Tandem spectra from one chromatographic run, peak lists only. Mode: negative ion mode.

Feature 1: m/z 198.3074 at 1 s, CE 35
72.8980 3
74.0246 4
107.9069 5
135.9013 6
137.0974 4
155.1068 5
160.8416 42
162.8387 100

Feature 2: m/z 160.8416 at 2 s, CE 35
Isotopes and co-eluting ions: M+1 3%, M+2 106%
57.0345 1
59.0138 2
71.0138 1
81.9782 1
85.0294 1
125.8730 1
131.0348 1
143.8650 1
155.0585 1
160.8418 100

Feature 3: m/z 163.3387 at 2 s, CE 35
41.0664 15
93.0344 37
117.1272 15
118.0296 44
119.0500 100
120.0453 46
125.8732 18
127.8702 31
136.0401 98

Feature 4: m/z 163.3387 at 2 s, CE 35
118.0296 32
119.0500 100
120.0452 44
127.8699 17
136.0400 87

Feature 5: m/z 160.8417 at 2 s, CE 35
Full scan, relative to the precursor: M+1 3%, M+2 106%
59.0137 1
73.0293 1
118.0301 1
125.8727 1
143.8653 1
160.8418 100

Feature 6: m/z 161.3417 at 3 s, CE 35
59.0137 95
73.0293 55
85.0293 55
118.0296 55
125.8730 100

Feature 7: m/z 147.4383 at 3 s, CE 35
56.9432 2
58.9588 47
59.0137 7
85.0292 3
99.0086 2
100.9329 6
102.9485 100
129.0191 3

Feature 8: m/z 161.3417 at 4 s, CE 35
57.0345 47
59.0137 61
125.8730 100
143.8644 46

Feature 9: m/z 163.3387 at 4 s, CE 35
93.0344 16
118.0295 32
119.0500 92
120.0453 45
127.8697 23
136.0401 100

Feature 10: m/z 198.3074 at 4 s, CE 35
74.0245 3
135.9016 2
137.0970 3
155.1075 4
160.8417 38
162.8387 100

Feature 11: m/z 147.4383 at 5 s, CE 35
55.0188 2
56.9432 4
57.0345 2
58.9588 45
59.0137 9
75.0086 3
85.0293 3
99.0086 3
100.9329 5
102.9485 100
129.0189 3

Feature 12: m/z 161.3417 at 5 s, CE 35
57.0344 42
59.0137 100
71.9367 41
99.0450 65
118.0299 42
125.8729 58

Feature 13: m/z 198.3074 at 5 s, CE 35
74.0245 3
155.1076 3
160.8417 36
162.8387 100

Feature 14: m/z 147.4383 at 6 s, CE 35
55.0189 2
56.9432 4
57.0345 3
58.9588 48
59.0137 13
75.0086 3
85.0293 5
99.0087 3
100.9328 5
101.0605 2
102.9485 100
129.0191 5

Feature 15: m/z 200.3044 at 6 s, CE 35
57.0345 3
87.0449 5
113.0606 3
139.1125 4
158.1184 3
162.8387 100
163.8396 2
164.8358 89

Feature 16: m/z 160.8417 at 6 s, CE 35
55.0751 1
57.0346 1
59.0138 2
85.0294 1
98.9214 1
99.0450 1
118.0297 1
125.8729 2
134.0245 1
160.8418 100

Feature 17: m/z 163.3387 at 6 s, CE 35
70.0681 12
82.9766 14
92.0498 15
93.0344 24
118.0297 19
119.0501 100
120.0451 30
125.8727 24
127.8701 22
129.9748 11
131.1692 12
136.0402 75

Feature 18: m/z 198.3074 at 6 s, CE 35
137.0968 2
155.1073 2
160.8417 37
162.8387 100

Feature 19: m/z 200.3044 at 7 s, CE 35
87.0449 5
113.0605 3
139.1126 3
158.1183 3
162.8387 100
164.8357 89
165.8358 2

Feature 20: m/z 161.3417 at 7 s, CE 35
59.0137 98
67.0158 44
73.0293 45
74.0325 48
99.0447 77
101.0242 79
118.0295 99
125.8729 100

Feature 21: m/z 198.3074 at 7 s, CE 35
155.1074 2
160.8417 39
162.8387 100

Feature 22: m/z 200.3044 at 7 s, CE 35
87.0449 4
139.1126 2
158.1183 3
162.8387 100
164.8357 89

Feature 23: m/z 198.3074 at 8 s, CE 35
74.0246 2
155.1074 3
160.8417 37
162.8387 100
163.8394 2

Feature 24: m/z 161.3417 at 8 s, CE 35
59.0138 74
78.0725 36
85.0294 43
99.0451 51
116.9994 36
118.0297 61
125.8730 100

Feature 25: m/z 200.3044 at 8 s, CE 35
87.0449 2
113.0605 2
139.1123 3
158.1182 2
162.8387 100
163.8393 3
164.8357 97

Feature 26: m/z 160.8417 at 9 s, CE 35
45.0207 1
57.0345 1
59.0137 2
71.0134 1
73.0294 1
85.0293 1
99.0449 1
118.0299 1
125.8729 1
160.8417 100

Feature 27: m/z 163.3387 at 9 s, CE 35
93.0344 17
118.0296 23
119.0500 100
120.0454 45
127.8700 16
136.0401 74

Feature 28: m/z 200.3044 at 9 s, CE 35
87.0449 3
162.8387 100
163.8390 3
164.8357 92
165.8363 2

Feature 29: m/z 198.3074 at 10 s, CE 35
160.8417 37
162.8387 100

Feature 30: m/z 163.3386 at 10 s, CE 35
93.0343 28
118.0296 28
119.0501 98
120.0453 29
127.8698 18
136.0402 100

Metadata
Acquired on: Thermo Orbitrap Exploris 480
Preparation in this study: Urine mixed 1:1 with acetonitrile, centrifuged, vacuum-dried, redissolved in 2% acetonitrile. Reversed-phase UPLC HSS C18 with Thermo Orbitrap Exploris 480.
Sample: run type: pooled QC; chromatography: Reversed phase; ACQUITY UPLC HSS C18 (100 x 2.1mm,1.8um); material: Urine
Title: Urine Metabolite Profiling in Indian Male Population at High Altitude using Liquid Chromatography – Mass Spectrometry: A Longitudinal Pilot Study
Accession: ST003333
